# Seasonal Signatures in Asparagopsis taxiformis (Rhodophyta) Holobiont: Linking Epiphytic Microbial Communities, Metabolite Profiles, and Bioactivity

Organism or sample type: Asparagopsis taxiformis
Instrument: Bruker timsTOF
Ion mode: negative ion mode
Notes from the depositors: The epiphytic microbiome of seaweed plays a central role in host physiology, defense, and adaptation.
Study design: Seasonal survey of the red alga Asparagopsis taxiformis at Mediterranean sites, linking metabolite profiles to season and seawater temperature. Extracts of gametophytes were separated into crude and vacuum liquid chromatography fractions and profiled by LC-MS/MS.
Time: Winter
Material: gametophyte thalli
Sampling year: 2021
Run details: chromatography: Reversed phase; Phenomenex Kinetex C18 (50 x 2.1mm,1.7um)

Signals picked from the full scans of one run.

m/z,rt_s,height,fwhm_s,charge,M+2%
199.1706,11,1.5e3,12,-,-
369.8347,12,1.1e3,6,-,-
255.2331,16,1.1e3,14,-,-
220.9003,22,1.4e3,10,-,-
138.0231,31,2.2e3,9,-,-
414.9575,33,2.9e3,6,-,-
180.9266,35,2.4e3,7,-,-
204.9709,35,2.3e3,8,-,-
262.9297,35,1.7e3,5,-,-
232.9658,36,2.7e3,7,-,-
201.0257,38,1.2e3,13,-,-
134.8948,42,1.8e3,7,-,-
392.8546,44,1.9e3,7,-,-
199.1709,44,1.3e3,13,-,-
506.8325,45,2.0e3,14,-,-
352.8624,46,2.2e3,19,-,-
403.0213,46,1.9e3,11,-,-
337.0495,46,1.5e3,12,-,-
592.9674,46,1.4e3,6,-,-
487.0044,46,1.3e3,6,-,-
544.9630,46,1.2e3,8,-,-
440.8605,47,2.4e3,19,-,-
297.0572,47,2.1e3,26,-,-
612.7974,47,1.8e3,7,-,-
286.8909,47,1.8e3,15,-,-
458.8272,47,1.6e3,7,-,-
246.8983,48,1.7e3,19,-,-
312.9149,49,2.8e3,26,-,-
118.9517,49,1.8e3,11,-,-
162.9602,49,1.3e3,15,-,-
436.8439,53,1.2e3,8,-,-
394.8510,57,1.9e3,41,-,-
264.9090,57,1.6e3,23,-,-
260.8929,57,1.6e3,28,-,-
370.8730,60,1.2e3,10,-,-
224.9163,63,1.6e3,32,-,-
117.9289,66,1.2e3,11,-,-
140.9784,67,1.3e3,7,-,-
144.9648,80,1.1e3,8,-,-
198.9186,83,1.4e3,32,-,-
